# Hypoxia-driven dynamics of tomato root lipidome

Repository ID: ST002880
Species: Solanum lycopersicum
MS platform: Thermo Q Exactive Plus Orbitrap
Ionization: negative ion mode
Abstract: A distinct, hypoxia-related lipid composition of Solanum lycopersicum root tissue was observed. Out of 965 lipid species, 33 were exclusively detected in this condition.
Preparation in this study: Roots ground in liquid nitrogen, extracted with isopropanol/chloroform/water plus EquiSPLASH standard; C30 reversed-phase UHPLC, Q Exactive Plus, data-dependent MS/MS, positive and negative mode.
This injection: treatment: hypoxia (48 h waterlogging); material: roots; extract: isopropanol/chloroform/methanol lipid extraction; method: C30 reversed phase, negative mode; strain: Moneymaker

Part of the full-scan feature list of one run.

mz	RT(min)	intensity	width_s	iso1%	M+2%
456.219	10.28	1.8e5	11	-	-
113.023	10.28	1.5e5	12	-	-
564.403	10.28	9.0e4	16	39	-
158.969	10.28	7.2e4	5	-	-
117.918	10.29	2.5e5	5	-	-
717.471	10.29	1.2e5	12	42	13
158.968	10.29	7.1e4	12	-	-
841.513	10.29	1.9e5	6	57	20
776.553	10.30	2.0e5	10	40	13
744.527	10.30	1.8e5	7	43	16
684.461	10.30	1.3e5	14	34	12
112.946	10.30	1.1e5	6	-	-
158.990	10.30	8.0e4	15	-	-
112.980	10.32	1.3e5	13	-	-
112.981	10.32	1.1e5	10	-	-
116.919	10.34	4.4e5	8	-	-
594.435	10.34	9.4e4	4	50	16
113.987	10.35	3.0e5	6	-	-
526.447	10.35	8.0e4	8	50	13
819.501	10.35	7.9e4	5	49	-
880.213	10.37	7.6e4	8	48	-
652.456	10.41	3.1e5	16	37	10
113.023	10.42	9.4e4	5	-	-
146.922	10.44	1.1e5	7	-	-
116.919	10.46	2.9e5	3	-	-
887.514	10.46	2.7e5	6	51	16
112.980	10.46	6.9e4	6	-	-
816.502	10.48	1.2e5	8	37	-
113.022	10.48	9.1e4	4	-	-
841.513	10.49	1.9e5	6	50	-
116.919	10.49	2.6e5	5	-	-
786.529	10.53	4.9e5	17	44	13
100.932	10.53	4.5e5	2	-	-
113.023	10.56	9.0e4	2	-	-
100.932	10.57	4.8e5	3	-	-
133.922	10.57	1.1e5	3	-	-
117.935	10.62	2.5e5	13	-	-
231.931	10.62	1.6e5	16	-	-
933.504	10.62	1.6e5	5	67	25
985.601	10.62	1.3e5	7	-	-
877.215	10.64	3.3e5	5	80	71
116.919	10.65	5.0e5	7	-	-
984.598	10.65	3.7e5	7	-	-
112.980	10.65	7.1e4	7	-	-
131.070	10.65	7.0e4	48	-	-
239.059	10.65	6.9e4	6	-	-
116.919	10.68	5.3e5	3	-	-
121.028	10.68	2.1e5	8	-	-
798.529	10.68	1.2e5	7	55	21
739.456	10.70	1.3e5	9	44	-
116.919	10.71	5.7e5	4	8	-
212.910	10.71	3.6e5	18	-	-
117.935	10.71	3.5e5	14	-	-
226.978	10.71	1.5e5	7	-	-
112.980	10.72	8.5e4	13	-	-
782.498	10.73	7.4e4	11	-	-
187.097	10.74	3.7e5	13	10	-
808.513	10.74	3.0e5	8	56	18
145.049	10.74	2.5e5	88	-	-
173.081	10.74	2.2e5	5	6	-
134.046	10.74	8.1e4	7	-	-
121.028	10.76	2.0e5	6	-	-
112.946	10.76	1.0e5	12	-	-
756.482	10.78	1.7e5	12	48	12
136.890	10.78	7.7e4	33	-	-
134.893	10.81	2.4e5	29	-	-
714.508	10.84	1.2e5	8	-	-
819.502	10.85	2.0e5	8	49	15
740.525	10.86	1.6e5	9	52	-
602.480	10.86	1.2e5	7	41	-
116.919	10.88	4.9e5	8	-	-
369.337	10.90	6.2e5	9	24	-
812.545	10.90	1.7e5	17	55	14
791.531	10.90	1.5e5	6	46	19
710.476	10.90	1.2e5	10	-	-
113.023	10.90	1.2e5	6	-	-
112.980	10.91	8.7e4	14	-	-
103.039	10.93	1.2e5	152	-	-
698.477	10.95	3.4e5	17	39	12
112.945	10.95	6.7e4	3	-	-
116.919	11.00	5.9e5	8	-	-
112.980	11.03	8.0e4	12	-	-
769.502	11.07	2.6e5	8	44	16
774.529	11.07	2.2e5	9	-	-
158.967	11.07	7.4e4	6	-	-
829.512	11.09	7.4e4	6	62	18
112.946	11.09	7.3e4	10	-	-
113.987	11.11	2.4e5	7	-	-
766.503	11.13	4.3e5	7	44	12
740.488	11.13	1.4e5	6	45	20
158.909	11.13	7.1e4	19	-	-
487.379	11.14	4.0e5	7	40	6
101.932	11.14	2.2e5	30	-	-
117.918	11.14	2.1e5	7	-	-
158.981	11.14	7.9e4	17	-	-
838.560	11.15	3.2e5	8	47	14
112.946	11.16	6.7e4	4	-	-
449.364	11.16	6.8e4	12	34	-
780.517	11.20	9.1e4	7	61	-
159.978	11.21	3.8e5	29	-	-
